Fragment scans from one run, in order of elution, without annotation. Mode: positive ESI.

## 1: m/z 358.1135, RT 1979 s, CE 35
strong (>30%): 207.1201
medium (5-30%): 340.5757

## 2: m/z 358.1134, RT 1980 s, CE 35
strong (>30%): 207.1025
medium (5-30%): 340.6639

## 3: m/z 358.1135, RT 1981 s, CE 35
strong (>30%): 207.1131
medium (5-30%): 340.5857

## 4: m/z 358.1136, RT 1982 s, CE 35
strong (>30%): 207.0649
medium (5-30%): 340.3884 341.0248

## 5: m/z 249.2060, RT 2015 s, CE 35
strong (>30%): 173.0115
medium (5-30%): 101.0598 117.1461 174.0622 175.0107
weak (<5%): 231.1025

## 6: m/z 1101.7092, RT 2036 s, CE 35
strong (>30%): 665.2910 1043.3726
medium (5-30%): 485.2363 486.1497 607.3140 632.3127 647.2152 648.3741 666.3665 891.6176 892.4159 1044.3928 1079.1794 1083.5413 1084.6659
weak (<5%): 339.1744 536.2021 745.3521

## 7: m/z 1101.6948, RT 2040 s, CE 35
strong (>30%): 665.2637
medium (5-30%): 485.2162 486.2053 607.3237 647.2122 648.1538 666.3782 834.3301 891.6813 892.3978 1043.3726 1044.3622 1082.7601 1083.6238 1084.5695
weak (<5%): 632.3600

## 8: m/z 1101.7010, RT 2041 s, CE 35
strong (>30%): 665.3066 1043.4091
medium (5-30%): 485.2188 486.2650 607.2709 647.2537 666.3342 834.2931 892.4792 1044.4080 1083.5564 1084.5969
weak (<5%): 504.3446 648.4343 891.5934 1082.4337

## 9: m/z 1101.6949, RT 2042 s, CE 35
strong (>30%): 665.2634 1043.2932
medium (5-30%): 339.2345 485.2285 486.1774 607.2960 647.2136 648.3469 666.2463 834.2172 859.4781 891.4818 892.4086 1044.5743 1083.6364 1084.6304
weak (<5%): 504.2841 536.1906

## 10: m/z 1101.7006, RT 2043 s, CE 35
strong (>30%): 665.1970 1043.4310
medium (5-30%): 485.2586 486.2681 607.3472 647.2798 648.3992 666.3090 891.7960 892.5638 1044.3689 1075.2111 1083.5604 1084.6691
weak (<5%): 339.2512 834.3060 859.4740 1073.7068

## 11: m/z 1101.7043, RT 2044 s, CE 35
strong (>30%): 665.2418 1043.4147
medium (5-30%): 485.2247 486.2436 504.3097 607.2740 647.2504 648.4182 666.2117 859.3201 891.3169 892.3020 1044.4844 1083.5546 1084.5977

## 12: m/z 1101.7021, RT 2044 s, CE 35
strong (>30%): 665.2121 1043.3865
medium (5-30%): 485.2907 486.1638 607.2710 647.3262 648.3302 666.3558 892.4061 1083.5942 1084.6031
weak (<5%): 339.2419 632.2870 891.3870 1044.5078 1081.6877

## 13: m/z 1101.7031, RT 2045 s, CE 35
strong (>30%): 665.2235
medium (5-30%): 485.2646 486.2517 504.2194 607.3328 632.4013 647.2675 648.3689 666.2847 834.2905 859.4760 891.4042 892.2780 1043.3818 1044.4589 1083.5374 1084.6008
weak (<5%): 514.2508

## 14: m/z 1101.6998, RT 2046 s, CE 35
strong (>30%): 665.3092
medium (5-30%): 339.0993 485.2479 486.2566 607.2778 647.2247 648.2796 666.3517 891.5370 892.3828 1043.3844 1044.5980 1082.9290 1083.7797 1084.6973
weak (<5%): 504.3854

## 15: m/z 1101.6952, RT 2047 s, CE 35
strong (>30%): 665.2571 1043.3816
medium (5-30%): 485.2388 486.2823 607.2842 647.2427 648.3312 666.2379 745.3715 892.3295 1044.5249 1083.5967 1084.6914
weak (<5%): 339.2092 504.4793 514.2788 632.3522 834.3710

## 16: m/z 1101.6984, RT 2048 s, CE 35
strong (>30%): 665.2520 1043.4102
medium (5-30%): 339.2619 485.2661 486.3124 607.2827 647.2045 648.3842 666.3220 892.3806 1044.5541 1083.5787 1084.6471
weak (<5%): 504.3754 1076.2267

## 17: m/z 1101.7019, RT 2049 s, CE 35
strong (>30%): 665.2540
medium (5-30%): 485.2595 486.2393 607.2858 647.2035 648.3729 666.3475 892.3988 1043.3566 1083.5272 1084.6357
weak (<5%): 339.2326 834.3165 891.3843

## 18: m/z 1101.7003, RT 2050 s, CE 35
strong (>30%): 665.2056 1043.3536
medium (5-30%): 339.2165 485.2094 486.2018 607.2759 632.3284 647.2048 648.3436 666.2904 891.4944 892.4629 1044.4158 1083.5286 1084.6031
weak (<5%): 536.3083 745.3560

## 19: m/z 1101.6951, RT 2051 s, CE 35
strong (>30%): 665.2403 1043.4528
medium (5-30%): 339.2468 485.2896 486.1958 607.3363 647.3246 648.3016 666.3544 892.3136 1044.3024 1083.5520 1084.5851
weak (<5%): 504.2552 632.2294 745.2878 891.3206 988.3827

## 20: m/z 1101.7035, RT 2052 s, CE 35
strong (>30%): 665.2805 1043.3895
medium (5-30%): 339.2480 485.1439 486.1915 607.1943 632.1614 647.2665 648.2595 666.3582 892.5321 1044.5254 1083.5203 1084.5643
weak (<5%): 504.3151 598.3156 859.3475 891.5785

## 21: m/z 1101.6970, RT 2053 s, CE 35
strong (>30%): 665.3065 1043.4939
medium (5-30%): 485.2417 486.3207 607.3411 647.3163 648.4702 666.3029 745.3362 891.3878 892.3267 1044.4944 1083.6317 1084.6532
weak (<5%): 339.1316 504.1908 536.1421 859.4587

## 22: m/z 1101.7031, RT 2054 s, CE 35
strong (>30%): 665.2327 1043.3708
medium (5-30%): 339.1076 485.3174 486.3687 607.2758 647.2495 648.2686 666.2582 834.2616 892.4017 1044.3478 1083.5699 1084.6013
weak (<5%): 632.3640 745.2693 786.3870 891.5007

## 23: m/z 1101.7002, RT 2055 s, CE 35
strong (>30%): 665.3202 1043.4227
medium (5-30%): 485.2502 486.2152 607.3177 632.3403 647.3005 648.2837 666.3710 834.2405 891.4070 892.3752 1044.5068 1083.6320 1084.5902
weak (<5%): 339.3293

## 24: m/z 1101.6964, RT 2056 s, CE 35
strong (>30%): 665.2319 1043.4305
medium (5-30%): 339.2775 485.3783 486.2391 607.2537 632.3521 647.2429 648.2979 666.3687 834.1338 892.3490 1044.3707 1083.5751 1084.6588

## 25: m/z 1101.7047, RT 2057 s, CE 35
strong (>30%): 665.3116
medium (5-30%): 339.1418 485.2542 486.2026 607.2784 647.2781 648.2454 666.3075 745.4565 891.4183 892.2542 1043.5298 1044.4882 1083.5990 1084.6667
weak (<5%): 1042.8931

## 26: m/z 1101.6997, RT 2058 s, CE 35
strong (>30%): 665.2491 1043.3602
medium (5-30%): 339.2586 485.3036 486.2720 607.2267 647.2937 648.3177 666.3416 891.3488 892.3340 1044.5872 1083.4860 1084.4974
weak (<5%): 504.0741 632.3387 745.3156 834.2917

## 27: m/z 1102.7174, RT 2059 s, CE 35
strong (>30%): 665.2414 666.2826 1043.4391
medium (5-30%): 339.2842 485.2451 486.2218 607.2512 647.3132 648.2850 745.2565 892.3494 893.4633 1044.4365 1083.5778 1084.6300
weak (<5%): 504.2713 834.2966 971.2959

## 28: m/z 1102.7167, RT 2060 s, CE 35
strong (>30%): 665.3121 666.2734 1043.3737
medium (5-30%): 339.2758 485.3043 486.2476 536.1441 607.1941 647.2321 648.3185 667.4283 892.3781 893.4144 1044.4246 1083.5504 1084.5696
weak (<5%): 504.2763 834.4415

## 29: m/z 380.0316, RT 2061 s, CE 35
strong (>30%): 310.0162 311.0747 312.0112
medium (5-30%): 313.0822

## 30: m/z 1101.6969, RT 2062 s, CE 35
strong (>30%): 665.2512 1043.3938
medium (5-30%): 339.1916 485.2597 486.1532 607.2386 632.3359 647.2217 648.3538 666.3424 834.2776 859.3287 892.4023 1044.3796 1081.3945 1083.5035 1084.5475
weak (<5%): 745.3708

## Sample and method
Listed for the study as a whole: Arabidopsis thaliana, blank sample
MS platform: LTQ-FT (Thermo Fisher Scientific)
Run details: ecotype: Col-0; tissue: leaf; genotype: wild-type
Project: Arabidopsis thaliana leaf metabolite analysis
